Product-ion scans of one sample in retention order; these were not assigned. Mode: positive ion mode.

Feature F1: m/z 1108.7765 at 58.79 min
<mzs>310.2902 323.2300 379.3824 427.1797 477.8328 497.8389 498.4713 532.5505 581.4915 605.8752 647.5164 662.7630 686.1737 742.9025 765.5586 766.8942 769.6318 824.7545 826.1292 826.7933 858.0692 916.8939 923.2238 929.7788 936.1379 973.0419 1016.9651 1048.8837 1060.2411 1064.1844 1064.9669 1065.8602 1073.1082 1086.8740 1091.0309 1092.0059</mzs>
<intensities>14 10 11 10 10 19 33 22 20 12 12 10 14 19 19 27 26 19 11 13 11 12 16 19 20 17 9 19 25 11 29 44 61 38 100 36</intensities>

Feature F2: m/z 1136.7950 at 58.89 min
<mzs>311.3699 476.5012 498.5861 500.5608 526.2264 544.3978 581.6490 608.3043 648.6422 703.2843 722.7303 743.9551 762.5165 776.3813 801.1451 818.8942 822.5676 878.8209 888.8582 934.1475 935.8844 975.0758 975.8109 977.0691 989.0314 997.0011 1015.9872 1075.1483 1077.7531 1091.7465 1093.2498 1105.0778 1106.9905 1118.8483 1120.1965 1136.7852</mzs>
<intensities>25 15 19 12 18 12 13 12 12 13 16 14 17 15 15 15 13 27 19 20 14 21 14 17 15 15 12 12 25 21 12 12 20 40 17 100</intensities>

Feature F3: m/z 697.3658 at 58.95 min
<mzs>305.3372 323.3629 324.0165 340.0543 678.7543 680.2993</mzs>
<intensities>19 100 4 31 6 88</intensities>

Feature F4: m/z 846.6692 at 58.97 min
<mzs>184.0115 283.2667 309.3800 507.4905 508.5098 552.3969 562.3845 589.6016 590.6424 591.7953 661.7838 663.7282 684.8522 687.8120 705.6877 786.9327 787.6913 788.7279 789.7917 794.0035 797.0634 802.5543 803.7618 810.8851 811.8096 814.7202 828.7566 829.7566</mzs>
<intensities>39 3 4 5 7 4 2 3 7 10 52 4 8 5 100 12 54 21 2 3 2 3 4 3 3 4 24 13</intensities>

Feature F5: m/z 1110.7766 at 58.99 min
<mzs>341.3149 351.9918 354.9558 381.4156 415.3233 498.4652 534.7284 541.6255 605.6733 625.4850 642.9101 654.4232 671.4531 676.5236 719.7301 755.0544 769.6943 808.6710 826.6956 843.7296 846.2781 848.2545 879.7251 880.6931 911.0262 933.0825 991.9662 993.1547 999.1377 1051.2086 1053.1621 1067.1298 1069.3722 1079.3224 1092.9183 1093.7057</mzs>
<intensities>6 13 11 13 22 44 7 11 8 8 10 12 36 10 9 11 10 16 16 28 11 8 42 12 11 6 9 21 18 28 9 10 12 5 100 50</intensities>

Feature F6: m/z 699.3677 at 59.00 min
<mzs>305.2844 323.3470 324.3131 325.3306 340.0443 341.1003 342.0300 680.0201 680.8480 681.5344 682.3857</mzs>
<intensities>15 75 40 39 15 7 16 2 11 44 100</intensities>

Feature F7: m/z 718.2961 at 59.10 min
<mzs>184.0817 339.3477 340.3854 341.3582 378.3531 379.3555 380.3450 392.4094 393.3521 478.4718 577.6526 578.6425 657.6816 699.7131 700.7449 701.7864</mzs>
<intensities>41 9 14 3 52 61 11 5 4 4 100 2 2 23 15 2</intensities>

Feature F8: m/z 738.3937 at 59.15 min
<mzs>266.2587 311.3511 323.3974 361.2920 378.3072 379.4047 392.4327 400.3676 414.4861 434.7081 459.4035 481.5732 482.4841 484.3347 523.4537 558.7489 575.7260 576.7212 597.6901 599.7938 613.6951 614.6740 615.7537 662.6100 663.5612 664.5765 665.5911 677.4304 678.7573 679.5906 680.7219 695.6820 703.7804 710.9563 720.5527 721.3936</mzs>
<intensities>3 10 3 14 53 3 2 9 4 2 2 3 17 3 3 8 2 5 12 3 3 9 2 5 32 4 8 2 5 5 4 100 4 3 32 4</intensities>

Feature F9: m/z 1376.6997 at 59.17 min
<mzs>623.4748 650.8087 722.0306 790.7040 791.7471 808.8862 894.9952 896.6879 920.3057 925.7180 951.8500 990.8627 1010.0872 1010.9854 1012.0155 1026.1045 1028.9871 1085.1179 1106.3075 1115.1073 1121.2305 1129.2778 1157.9808 1172.9928 1173.9585 1174.8245 1202.3419 1245.2719 1257.2946 1300.4586 1316.1361 1317.3634 1341.1298 1342.1519 1345.0399 1359.2375</mzs>
<intensities>16 29 36 29 43 35 27 25 18 29 28 24 70 100 72 40 26 21 32 47 54 18 40 57 75 33 31 28 37 40 26 24 22 24 43 48</intensities>

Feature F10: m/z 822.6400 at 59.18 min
<mzs>184.0278 184.8212 264.2722 510.5840 639.7045 642.8332 660.7464 681.6886 763.6469 804.7614</mzs>
<intensities>90 3 3 2 4 10 2 100 12 2</intensities>

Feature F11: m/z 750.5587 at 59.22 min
<mzs>91.0541 91.9354 95.0857 96.0898 97.0149 121.1023 127.9266 152.8600 164.0083 184.0733 185.0766 186.0776 361.2735 364.2600 376.2289 387.2893 461.9602 495.2443 551.3282 583.2644 606.5594 607.5519 608.5561 609.5650 649.6017</mzs>
<intensities>4 3 4 3 3 4 3 3 4 100 29 15 6 5 3 19 3 6 5 3 3 6 6 20 4</intensities>

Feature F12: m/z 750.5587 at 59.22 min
<mzs>184.0507 185.0513 186.1589 359.2882 364.2791 365.3520 387.3853 390.3603 392.4635 565.6587 605.9193 606.7804 607.6713 608.6799 609.6707 625.6702 626.7160 627.8344 649.8516 663.6481 690.8680 707.5983 732.5870 733.7216</mzs>
<intensities>18 6 4 4 33 3 14 24 12 5 3 4 39 17 100 3 7 4 7 15 2 16 29 2</intensities>

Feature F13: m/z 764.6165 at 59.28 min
<mzs>184.0733 185.0769 186.0776 250.2524 262.2529 264.2685 280.2632 764.6105</mzs>
<intensities>100 25 10 2 26 2 2 2</intensities>

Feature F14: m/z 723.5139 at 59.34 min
<mzs>104.0836 133.0855 136.8922 146.9816 147.0780 184.0732 185.0768 186.0776 196.9012 241.9863 258.1603 264.7961 297.1891 322.3422 323.3207 364.1425 399.6820 432.2186 459.9292 549.8529 552.3348 577.5165 598.5552 599.4971 608.3900 616.2224 626.8463 664.4578 667.4833</mzs>
<intensities>3 5 3 30 2 100 34 20 2 3 3 3 3 3 3 3 4 2 3 3 4 12 4 18 9 3 3 8 11</intensities>

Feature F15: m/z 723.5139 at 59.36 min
<mzs>184.0923 184.9975 186.0961 309.3215 450.6882 467.5141 468.5365 483.4488 533.4371 577.0834 577.6864 581.5530 582.7380 593.4513 598.7069 599.6719 601.2769 607.4788 608.6145 611.3557 625.7454 629.0887 650.7268 662.9362 663.5936 664.5397 665.6188 666.5924 667.5914 686.5994 687.5594 690.7725 692.0072 704.7439 705.6066 706.5613</mzs>
<intensities>37 12 5 2 3 6 3 2 4 3 2 4 5 2 7 39 3 7 9 3 6 2 2 4 54 100 7 3 26 2 2 3 3 12 64 34</intensities>

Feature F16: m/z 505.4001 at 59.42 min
<mzs>123.1569 137.1297 151.1342 165.1933 169.1495 179.2110 221.2573 225.2451 235.0981 237.2688 249.2285 253.2435 277.2343 281.2408 283.1094 295.2032 309.3695 337.4034 347.4043 351.3946 365.4233 379.3994 393.4105 407.4785 417.3246 421.5140 429.4854 431.3760 433.4672 445.5279 446.3559 447.3848 449.4975 469.5302 487.5048 488.4993</mzs>
<intensities>3 5 4 3 3 4 4 3 5 3 3 9 3 8 10 4 6 3 3 5 3 6 3 5 5 4 3 3 3 4 4 9 7 7 100 10</intensities>

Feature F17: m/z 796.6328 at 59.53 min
<mzs>184.0331 655.6817 656.4001 737.6405</mzs>
<intensities>26 100 3 11</intensities>

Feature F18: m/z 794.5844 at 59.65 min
<mzs>184.0285 526.4753 611.6030 614.6964 639.7506 652.6357 653.6619 654.7023 670.8080 734.8779 735.6438 736.7499 751.6204 776.7153</mzs>
<intensities>33 3 3 6 6 3 100 3 2 2 32 2 27 5</intensities>

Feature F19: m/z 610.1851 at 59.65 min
<mzs>149.0451 167.0555 221.0845 225.0428 239.0950 266.9992 281.0515 283.2636 285.0100 299.0621 344.9770 355.0704 400.9855 415.0370 418.9958 497.2729 552.3326 553.3354 554.3386</mzs>
<intensities>20 6 28 3 19 4 14 5 37 24 7 100 12 9 9 5 8 38 10</intensities>

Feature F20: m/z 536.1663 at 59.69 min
<mzs>97.1014 109.1014 123.1171 147.0658 149.0451 167.0556 221.0845 223.0637 225.0430 239.0952 281.0515 299.0622 326.9657 341.0183 344.9768 355.0706 359.0291 415.0370 508.5458</mzs>
<intensities>2 3 2 3 55 17 9 10 5 7 57 100 6 8 24 3 16 37 6</intensities>

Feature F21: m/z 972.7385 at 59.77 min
<mzs>99.9794 103.0752 106.8850 114.8498 146.9827 161.9557 184.0733 245.7370 252.2690 259.1075 264.2686 282.2794 314.1039 373.2065 595.5032 605.5436 614.2308 766.3710</mzs>
<intensities>10 9 8 11 12 12 66 10 13 9 100 23 9 12 11 14 10 11</intensities>

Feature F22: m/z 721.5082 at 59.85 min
<mzs>184.0053 184.9543 239.2175 301.3054 371.1096 458.5016 464.4360 509.3969 523.5707 533.4724 551.8053 579.6676 580.7046 625.7701 661.7368 663.7002 665.5596 685.6396 689.7850 703.0579 703.7152 704.6667 712.6400</mzs>
<intensities>100 16 2 2 8 2 5 2 3 3 2 20 18 4 3 7 2 3 4 5 8 7 3</intensities>

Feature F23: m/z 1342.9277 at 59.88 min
<mzs>403.4647 501.7953 709.6230 733.6082 758.9991 810.6613 944.4707 949.1913 979.8579 983.0403 988.9832 995.0345 1051.9357 1059.4720 1099.3163 1102.7195 1114.9799 1165.1182 1170.1003 1172.3514 1181.4716 1182.6226 1194.3196 1211.3063 1217.2069 1221.2985 1260.6226 1262.6268 1265.1786 1283.2194 1285.4178 1296.2142 1324.3867 1325.4847 1335.3018 1337.3904</mzs>
<intensities>9 17 11 26 16 11 21 19 12 20 11 100 9 23 14 27 16 21 13 21 30 14 26 24 9 15 40 13 37 26 22 23 14 42 13 13</intensities>

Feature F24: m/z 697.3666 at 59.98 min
<mzs>305.2983 323.2923 339.9950 566.7084 641.6126 678.7334 680.2580</mzs>
<intensities>15 100 22 7 3 8 95</intensities>

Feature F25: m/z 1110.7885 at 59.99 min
<mzs>292.9161 334.3165 385.2501 455.3394 475.5044 506.4353 519.4200 624.7452 642.5293 643.8596 686.6926 706.7435 723.0255 749.7944 755.8632 762.6954 786.6858 788.8729 790.8110 798.7206 826.8737 829.3108 852.9707 909.3927 916.0106 957.4648 979.8306 985.8169 998.8811 1009.5480 1049.2236 1062.1111 1067.0043 1075.0718 1083.0222 1093.0685</mzs>
<intensities>25 17 22 29 20 60 16 22 33 49 25 17 28 18 22 30 19 39 38 37 42 23 21 19 64 37 52 64 23 63 16 18 18 24 19 100</intensities>

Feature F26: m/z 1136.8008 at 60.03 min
<mzs>226.8596 369.4177 450.4909 489.3805 502.3547 518.5552 523.2941 525.4717 547.4464 569.4293 574.5298 657.6295 716.9780 782.5997 783.9752 788.8016 799.4316 812.9139 816.8127 836.8805 856.6593 885.7312 920.1472 937.3208 943.8113 973.9951 974.9045 1053.1771 1063.0707 1068.3317 1069.4821 1078.1866 1093.3435 1109.2024 1117.4666 1119.0179</mzs>
<intensities>11 24 22 16 15 15 14 14 16 22 19 14 15 13 27 15 15 23 23 13 19 25 18 25 20 20 29 13 18 12 25 40 21 10 44 100</intensities>

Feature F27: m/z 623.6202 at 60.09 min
<mzs>265.3204 282.3115 300.3170 339.3584 340.4096 505.6509 511.2436 535.4047 563.0003 563.7287 565.6111 566.4215 567.3796 579.6025 587.5674 591.6245 604.9250 605.6674 606.6413 615.3090</mzs>
<intensities>2 2 5 2 2 2 4 3 3 3 100 3 33 2 2 2 6 28 16 2</intensities>

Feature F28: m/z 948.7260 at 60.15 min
<mzs>604.6691 605.7135 606.6869 623.4304 624.7120 786.9154 798.8545 810.7980 863.7230 888.8796 889.7072 913.9701 916.7629 930.8351 931.8929</mzs>
<intensities>7 14 21 4 9 5 3 2 2 5 2 3 3 100 10</intensities>

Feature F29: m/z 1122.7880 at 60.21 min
<mzs>264.2158 294.2747 309.2947 310.2922 311.2929 365.1904 367.1616 389.4608 498.4005 538.6262 596.5322 610.7490 625.5532 639.9029 697.7353 702.8729 708.9330 714.5903 759.6224 762.2642 764.6970 786.6144 812.8354 821.8010 860.0835 869.8762 891.8589 912.9700 956.9918 964.6239 991.8748 1002.0411 1063.1195 1065.4551 1078.6128 1105.1584</mzs>
<intensities>16 14 39 11 25 22 13 15 13 21 15 11 12 13 24 15 14 17 12 12 22 25 18 25 21 31 13 30 13 22 18 23 12 15 12 100</intensities>

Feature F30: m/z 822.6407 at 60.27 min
<mzs>183.9999 184.9318 637.6395 639.6611 681.6847 682.4160 762.8392 763.6875 779.7422 804.7864</mzs>
<intensities>75 2 3 9 88 3 6 100 3 4</intensities>

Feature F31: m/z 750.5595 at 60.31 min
<mzs>184.0633 184.9788 266.2597 359.2669 361.3387 364.3016 365.3117 387.3398 390.3111 391.2058 392.3521 393.2545 563.5403 565.8134 603.7067 607.6832 608.6500 609.7407 625.7674 626.6315 649.7766 663.4680 664.8690 679.7220 687.8643 690.8578 692.8628 694.6866 703.2056 705.6677 707.6102 714.6118 715.6879 731.9598 732.6848 733.7482</mzs>
<intensities>27 10 4 11 28 100 12 40 84 5 45 4 3 10 5 12 5 42 8 31 10 44 3 4 3 10 10 3 3 5 26 5 5 18 86 9</intensities>

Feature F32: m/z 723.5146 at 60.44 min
<mzs>184.0962 185.0236 186.0714 364.3883 365.3496 397.4696 450.4057 517.5533 551.4265 577.7487 579.6077 582.8577 591.4501 593.3840 598.7267 599.6466 607.5283 608.4165 609.6257 625.6671 634.9401 647.6191 649.6500 663.5226 664.5596 665.7238 666.8204 667.6362 677.5016 679.6877 687.7113 688.7921 704.7568 705.6949 706.6951 714.7020</mzs>
<intensities>20 4 8 5 4 4 7 4 5 7 4 4 4 6 11 55 5 8 4 11 5 7 4 59 100 19 7 38 4 7 9 4 25 82 61 5</intensities>

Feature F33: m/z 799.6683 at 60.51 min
<mzs>184.0435 184.8333 657.6398 658.6918 739.7849 740.6392 756.6246 781.7633</mzs>
<intensities>100 4 4 60 3 12 3 30</intensities>

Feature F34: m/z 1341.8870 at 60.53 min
<mzs>504.6860 585.5920 614.4868 630.5967 641.5073 682.9714 687.6110 720.7021 752.7659 786.0438 914.7836 972.7477 977.2894 988.0172 996.4292 1012.1755 1028.4458 1036.7773 1051.0322 1057.7994 1070.4175 1087.5605 1119.9563 1121.1075 1136.4525 1138.8792 1143.2966 1240.1238 1254.3812 1268.0582 1277.4520 1282.2479 1304.0483 1313.6357 1323.3010 1324.3650</mzs>
<intensities>26 12 14 21 14 15 36 33 17 12 12 55 26 13 11 14 25 14 15 32 24 21 22 23 24 12 23 29 17 23 16 79 15 16 38 100</intensities>

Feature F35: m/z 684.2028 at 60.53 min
<mzs>147.0663 149.0455 150.0442 167.0560 207.0330 209.0124 221.0853 222.0856 223.0647 225.0437 226.0438 227.0239 239.0958 240.0964 267.0000 281.0523 282.0526 285.0107 286.0109 299.0629 300.0635 324.9879 341.0191 342.0196 342.9939 344.9774 355.0717 356.0722 359.0298 360.0302 361.0277 400.9863 401.9864 418.9970 419.9972 429.0905</mzs>
<intensities>3 68 4 21 3 3 46 6 8 56 7 3 29 4 6 17 3 51 9 28 5 12 56 14 4 3 26 6 100 25 5 15 5 10 3 3</intensities>

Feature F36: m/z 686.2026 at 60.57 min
<mzs>149.0449 151.0417 167.0554 221.0842 222.0846 223.0780 225.0430 226.0429 227.0391 239.0947 240.0956 241.0911 281.0511 283.0485 285.0099 286.0097 287.0067 299.0617 300.0620 301.0589 341.0176 342.0181 343.0156 355.0699 356.0706 357.0677 359.0286 360.0291 361.0259 400.9836 402.9825 420.9922 429.0885 430.0894 431.0867 477.0009</mzs>
<intensities>48 10 14 45 13 13 45 12 16 30 7 9 12 7 24 9 15 19 7 13 39 26 43 49 28 56 92 51 100 7 12 9 24 15 44 9</intensities>

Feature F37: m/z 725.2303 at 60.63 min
<mzs>351.3569 361.3151 362.3436 364.3452 365.2729 451.5241 457.2973 468.5398 531.6372 563.7603 578.7477 583.6963 595.0367 600.7031 601.6201 605.8351 608.7980 626.9891 627.7589 636.7203 637.5809 647.6790 651.8098 664.3811 665.5571 666.6233 667.6134 668.6199 669.5930 681.5747 682.5928 689.7687 690.7584 706.7810 707.7140 708.5211</mzs>
<intensities>5 29 14 100 18 8 4 5 3 4 5 5 5 21 30 7 12 3 31 3 4 3 5 6 22 37 6 11 15 27 11 5 5 43 58 18</intensities>

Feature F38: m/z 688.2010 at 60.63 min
<mzs>149.0449 151.0417 167.0555 221.0842 222.0850 223.0800 225.0435 226.0430 227.0393 239.0948 240.0956 241.0920 283.0494 285.0090 287.0067 299.0621 301.0588 341.0178 342.0183 343.0156 344.0161 345.0143 355.0696 356.0705 357.0676 358.0683 359.0325 360.0289 361.0260 362.0264 363.0237 402.9824 430.0905 431.0867 432.0869 433.0844</mzs>
<intensities>37 16 10 25 15 22 25 12 21 17 9 14 8 11 18 10 16 16 16 44 18 16 17 21 54 22 33 37 100 42 42 10 9 27 17 25</intensities>

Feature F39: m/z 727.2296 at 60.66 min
<mzs>164.0154 363.3647 365.3289 366.3450 414.3722 415.3607 419.3757 453.3896 475.3906 563.6896 585.6909 587.0695 595.6758 596.7407 602.7429 603.6377 609.8422 610.7788 628.7993 629.7544 650.6173 653.5742 666.7943 667.6974 668.6030 669.6880 670.5865 671.6663 683.5630 684.6008 685.2935 686.0371 691.6895 708.8173 709.7695 710.6598</mzs>
<intensities>6 4 3 3 7 5 7 3 8 6 5 5 4 12 7 6 13 3 5 9 3 3 6 15 5 6 5 5 100 43 3 4 5 27 33 10</intensities>

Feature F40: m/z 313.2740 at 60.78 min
<mzs>67.0679 81.1036 85.0848 95.0731 97.1359 109.0736 123.1367 125.0725 137.0784 139.1850 149.0974 151.1971 173.1234 221.2617 239.2124 257.2697 258.0284 271.2159 295.3500</mzs>
<intensities>3 15 6 20 11 26 20 6 15 5 2 8 2 14 79 100 3 2 10</intensities>

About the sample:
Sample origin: Homo sapiens
MS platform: LTQ Orbitrap Velos
Treatment: mock infection (control)
Method: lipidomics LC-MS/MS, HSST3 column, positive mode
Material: primary lung fibroblasts
Time: 12 h
Dataset: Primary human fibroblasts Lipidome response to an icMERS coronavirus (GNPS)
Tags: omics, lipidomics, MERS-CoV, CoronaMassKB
